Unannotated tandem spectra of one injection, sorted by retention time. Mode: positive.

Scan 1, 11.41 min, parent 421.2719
109.0600: 17.8
124.0730: 19.2
153.0625: 78.8
154.0645: 19.2
161.7961: 21.9
171.1216: 21.5
195.0690: 100.0
197.0732: 19.9
203.1045: 18.7
205.0953: 19.4
267.0392: 20.8
293.1730: 17.6
349.3214: 19.6
357.3064: 18.5
376.2122: 18.1
381.2982: 39.1
387.2180: 17.6
419.3228: 21.5

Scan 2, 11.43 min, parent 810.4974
131.0672: 13.0
133.0861: 39.4
147.0768: 19.2
149.0924: 10.1
175.0956: 17.6
177.1104: 45.6
191.1055: 11.8
209.1159: 12.7
221.1404: 12.4
247.2054: 86.4
273.2239: 13.0
274.2238: 19.9
291.2314: 100.0
292.2305: 34.6
309.1813: 9.6
317.2484: 10.3
335.2540: 13.4
793.5192: 24.1

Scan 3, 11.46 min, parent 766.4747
132.0899: 7.8
133.0862: 57.4
134.0892: 8.6
165.0904: 12.3
175.1002: 9.3
177.1142: 35.8
209.1184: 7.7
247.2051: 54.5
248.2030: 8.9
273.2220: 14.8
291.2322: 100.0
292.2332: 20.7
335.2549: 7.7
452.2894: 8.0
453.3021: 8.3
749.5056: 36.2
750.5144: 23.7
762.5479: 8.7

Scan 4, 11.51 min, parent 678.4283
121.0642: 20.3
133.0845: 58.3
134.0887: 10.6
147.0774: 15.0
153.0629: 11.8
163.1124: 11.2
165.0896: 16.8
177.1103: 14.8
209.1172: 13.5
221.1389: 9.6
247.2052: 100.0
273.2148: 10.4
291.2302: 95.2
292.2355: 24.2
317.2494: 12.1
335.2566: 9.8
661.4551: 30.7
662.4587: 10.6

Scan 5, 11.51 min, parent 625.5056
115.0867: 6.2
116.0701: 3.2
129.1016: 8.7
237.2206: 3.1
351.3015: 4.8
365.3202: 5.2
369.3043: 3.1
383.3274: 13.8
384.3308: 5.2
393.9661: 5.7
401.3304: 4.8
475.9933: 3.7
477.9968: 4.4
540.0052: 15.5
541.0056: 4.9
558.0148: 2.9
622.0281: 100.0
623.0307: 28.1

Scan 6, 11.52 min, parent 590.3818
133.0874: 36.4
147.0799: 23.4
149.0938: 12.8
165.0881: 24.3
177.1154: 26.1
209.1160: 18.2
247.2055: 86.2
248.2089: 12.1
291.2325: 100.0
292.2382: 23.6
305.2457: 16.6
310.3082: 10.5
319.2310: 10.3
447.2547: 26.3
448.2588: 14.9
573.3970: 15.9
587.5570: 38.9
588.5427: 17.3

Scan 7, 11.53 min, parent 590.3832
121.0651: 25.1
133.0844: 48.3
147.0792: 18.6
165.0894: 15.5
177.1119: 19.5
209.1159: 18.5
247.2054: 100.0
248.2068: 15.4
283.1786: 10.4
291.2307: 99.6
292.2375: 33.9
310.3125: 9.8
336.2606: 9.8
403.2561: 11.0
447.2578: 30.6
573.3952: 9.6
587.5478: 47.5
588.5472: 24.1

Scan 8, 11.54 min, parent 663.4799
137.0681: 100.0
138.0664: 13.7
153.0625: 30.7
387.2973: 21.4
388.2827: 20.9
389.2747: 26.0
390.2787: 7.9
391.2995: 6.6
405.3095: 69.8
406.3181: 17.0
407.2838: 26.5
535.4286: 18.1
549.4493: 61.2
550.4501: 36.2
645.5159: 9.6
646.5111: 11.9
647.4946: 31.8
661.5388: 28.6

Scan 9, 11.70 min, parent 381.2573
99.0495: 20.7
108.0928: 20.9
131.0716: 18.2
152.0669: 20.5
166.0866: 21.4
179.1291: 30.3
195.0974: 17.3
206.1183: 52.9
208.0963: 19.8
225.1596: 44.2
234.1116: 66.7
235.1110: 17.3
279.1689: 52.4
291.1664: 92.9
292.1734: 32.4
293.1709: 21.8
322.2108: 17.3
336.2276: 100.0

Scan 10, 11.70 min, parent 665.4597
137.0681: 25.2
153.0632: 100.0
281.2104: 14.4
345.1532: 17.3
389.2778: 38.7
390.2879: 15.6
405.3061: 22.7
407.2990: 25.4
408.2837: 14.6
523.4700: 21.2
535.4312: 67.0
536.4360: 43.5
544.4213: 16.7
647.4833: 45.9
648.4978: 32.3
662.5347: 24.0
663.4613: 26.3
663.5225: 59.6

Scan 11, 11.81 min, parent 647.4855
131.0819: 19.2
137.0681: 100.0
138.0700: 6.4
174.9686: 4.2
367.2939: 5.4
368.2958: 11.1
369.2976: 4.8
387.2999: 6.3
405.3048: 31.1
406.3128: 7.1
533.4502: 23.1
534.4521: 11.0
629.5309: 9.2
630.5134: 14.5
631.5049: 4.7
632.5152: 4.5
644.5287: 6.2
645.5138: 5.6

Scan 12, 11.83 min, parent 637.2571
121.0980: 4.0
129.1004: 8.3
130.0850: 4.4
147.1186: 13.0
227.0421: 3.8
239.0445: 9.3
337.0222: 42.7
338.0223: 4.1
371.3258: 4.5
393.0881: 49.0
394.0889: 14.9
397.3354: 12.4
469.1149: 14.7
525.1755: 36.2
526.1860: 19.0
581.2447: 100.0
582.2437: 29.9
583.2473: 7.4

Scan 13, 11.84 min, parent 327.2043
95.0480: 36.7
138.1031: 28.2
185.0740: 30.6
206.1145: 52.0
222.1161: 32.6
226.1059: 56.1
227.0948: 37.7
233.1872: 29.2
253.1374: 33.7
266.0990: 31.3
267.1298: 45.2
276.0909: 35.7
280.1475: 100.0
282.1284: 30.9
282.2764: 28.2
303.1407: 33.7
310.3134: 38.1
325.2058: 51.7

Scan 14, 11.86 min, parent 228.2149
102.0917: 100.0
105.0709: 28.4
107.0851: 25.3
114.0566: 26.1
116.1043: 96.6
121.0915: 31.0
125.0894: 36.1
130.1218: 43.5
143.0718: 28.1
148.0802: 30.4
154.0511: 24.7
167.0241: 36.7
172.0950: 28.1
172.1851: 23.6
175.1035: 26.7
182.1572: 24.2
184.0757: 27.3
192.1824: 23.3

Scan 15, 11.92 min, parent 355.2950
111.0823: 87.1
161.1130: 61.2
161.1349: 79.9
168.1057: 76.3
171.0842: 61.9
195.1514: 87.1
203.1792: 67.7
206.1224: 68.4
248.1404: 64.8
265.1417: 65.5
265.1832: 71.2
277.0581: 68.4
287.1569: 98.6
293.1972: 74.1
309.1338: 82.0
311.1972: 100.0
325.1728: 69.1
339.3032: 60.5

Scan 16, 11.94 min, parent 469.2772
101.0592: 15.8
106.0656: 14.1
107.0823: 12.8
111.1135: 11.3
115.0843: 11.3
127.0748: 11.7
151.1442: 11.0
173.0808: 12.2
179.0667: 11.5
223.0946: 12.4
227.1263: 14.0
325.1928: 15.7
360.2280: 11.4
415.2973: 11.7
432.2670: 12.6
466.2504: 12.0
466.5350: 100.0
467.5342: 63.2

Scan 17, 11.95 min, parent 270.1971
98.0594: 9.6
107.0834: 9.0
110.1087: 6.2
119.0873: 10.5
121.1068: 6.8
126.0901: 10.2
140.1077: 23.2
144.0814: 5.9
167.1158: 28.0
168.1023: 41.5
169.0871: 12.2
207.1476: 35.7
208.1500: 5.9
211.1443: 7.5
224.1257: 9.2
225.1567: 100.0
226.1512: 21.4
254.2449: 6.9

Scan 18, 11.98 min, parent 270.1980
122.0937: 16.5
124.0845: 8.9
140.1095: 24.1
152.1086: 8.1
167.0926: 8.1
167.1166: 26.4
168.1040: 33.6
169.0885: 10.3
170.1041: 6.9
179.1159: 7.2
207.1467: 28.8
211.0924: 7.6
224.1255: 6.3
225.1605: 100.0
226.1607: 35.3
227.1493: 8.0
237.1094: 7.1
268.1604: 6.5

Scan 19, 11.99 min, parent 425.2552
122.0681: 41.1
167.1053: 97.7
171.0126: 58.5
191.0364: 38.9
237.1058: 100.0
238.1089: 37.7
243.1307: 37.0
270.1664: 42.3
294.1641: 61.5
295.2003: 37.7
298.1642: 51.0
307.3153: 39.2
308.2571: 82.3
315.2458: 50.6
333.1300: 39.2
382.2451: 38.1
423.1239: 63.4
423.2589: 41.9

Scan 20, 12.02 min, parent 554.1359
223.0635: 68.1
224.0624: 20.5
225.0424: 72.3
226.0428: 12.1
227.0245: 8.5
266.9999: 12.0
268.9768: 11.1
281.0493: 18.6
285.0093: 43.0
286.0133: 14.0
299.0622: 88.0
300.0622: 28.0
301.0585: 12.7
303.0207: 19.6
355.0692: 100.0
356.0710: 23.7
357.0675: 17.6
371.1028: 13.4

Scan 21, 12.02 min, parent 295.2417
105.0710: 12.2
123.0410: 15.0
123.0802: 23.6
125.0688: 16.0
137.0706: 20.4
138.8641: 8.9
139.0729: 35.9
140.0782: 12.2
155.1103: 37.6
157.0918: 23.3
166.1345: 9.7
169.1214: 18.7
193.1303: 24.5
221.1659: 28.1
239.1396: 9.1
248.1368: 9.0
249.1593: 100.0
293.2001: 16.4

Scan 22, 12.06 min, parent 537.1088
140.0679: 2.7
223.0639: 10.8
224.0636: 2.9
225.0457: 5.1
254.2411: 5.3
281.2939: 22.6
282.2168: 4.1
282.2783: 100.0
283.2841: 25.4
285.0161: 4.7
285.0450: 3.8
299.0571: 3.5
299.3089: 6.7
300.3044: 4.1
310.3160: 3.5
355.0695: 9.7
461.2698: 2.8
485.3074: 2.7

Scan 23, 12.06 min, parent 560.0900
95.0874: 100.0
132.9796: 79.1
139.0715: 46.5
142.0544: 47.0
167.0596: 48.4
208.0551: 47.4
225.0568: 68.8
226.0542: 52.1
227.0408: 74.0
285.0136: 46.5
295.1503: 81.9
301.0575: 63.3
302.0626: 53.5
356.0656: 46.0
357.0622: 74.0
358.0753: 58.2
557.2788: 56.3
557.3939: 61.4

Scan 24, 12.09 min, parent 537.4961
125.1019: 1.7
237.1170: 1.8
254.2517: 3.0
271.2732: 1.8
281.2966: 22.9
282.2795: 100.0
283.0298: 4.1
283.2827: 17.1
284.2804: 1.8
285.0522: 2.5
299.3064: 15.2
300.3091: 3.1
310.3147: 3.5
311.3110: 2.4
355.0697: 2.2
461.2813: 2.0
462.2791: 1.7
534.3220: 1.8

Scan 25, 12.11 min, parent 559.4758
113.0617: 83.3
130.9538: 49.7
181.0484: 49.7
181.0834: 43.9
207.1291: 64.7
225.0572: 65.9
257.1121: 59.5
279.1190: 76.3
279.1589: 50.3
283.1486: 53.2
350.1509: 52.6
407.1765: 46.2
431.3083: 45.7
515.4088: 62.4
519.2817: 91.9
557.2891: 44.5
557.4008: 100.0
557.4940: 54.9

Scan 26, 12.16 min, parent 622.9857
115.0862: 17.9
289.9456: 8.5
329.9579: 9.9
331.9491: 10.2
351.9609: 6.9
365.3144: 18.5
366.3078: 7.4
383.3223: 10.7
393.9693: 24.2
413.9751: 11.6
415.9686: 8.5
455.9840: 10.3
475.9911: 16.2
477.9893: 32.3
478.9844: 6.6
540.0062: 100.0
541.0114: 13.7
558.0113: 27.5

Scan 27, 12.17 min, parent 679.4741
153.0615: 100.0
234.1259: 10.9
403.2901: 34.9
404.3002: 19.7
421.3012: 47.9
422.3033: 13.7
495.2686: 22.8
549.4490: 88.3
550.4543: 28.4
551.3270: 14.3
551.4589: 14.1
560.5213: 12.3
607.3890: 12.4
661.5083: 83.8
662.5231: 21.1
677.4393: 18.7
677.4839: 17.2
677.5255: 13.8

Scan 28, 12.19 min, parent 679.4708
133.0860: 15.3
153.0635: 100.0
291.1530: 17.2
335.2281: 11.8
403.2915: 43.4
404.2980: 15.3
421.2991: 20.6
422.3246: 13.5
495.2700: 15.4
549.4462: 76.4
550.4517: 35.0
560.5088: 12.4
591.2715: 10.9
607.4077: 12.9
661.5140: 47.4
662.4992: 20.1
677.4264: 31.1
677.4976: 28.3

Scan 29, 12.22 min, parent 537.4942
253.2619: 1.2
254.2468: 3.0
255.2554: 1.7
281.2953: 9.7
282.2364: 2.0
282.2791: 100.0
283.2813: 22.4
284.2841: 2.5
285.0421: 2.1
299.3045: 11.0
300.3082: 3.3
310.3115: 2.8
461.2760: 1.3

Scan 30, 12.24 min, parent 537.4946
254.2455: 2.0
271.2707: 1.3
281.2957: 12.8
282.2777: 100.0
282.3429: 1.1
283.2816: 24.0
284.2850: 1.3
299.3046: 16.6
300.3105: 3.2
310.3116: 2.8
311.3145: 2.2
461.2714: 2.1

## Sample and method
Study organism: Colostethus panamansis
Instrument: maXis
Setting: dorsal skin
Medium: R2A broth
Extract: ethyl acetate
Study: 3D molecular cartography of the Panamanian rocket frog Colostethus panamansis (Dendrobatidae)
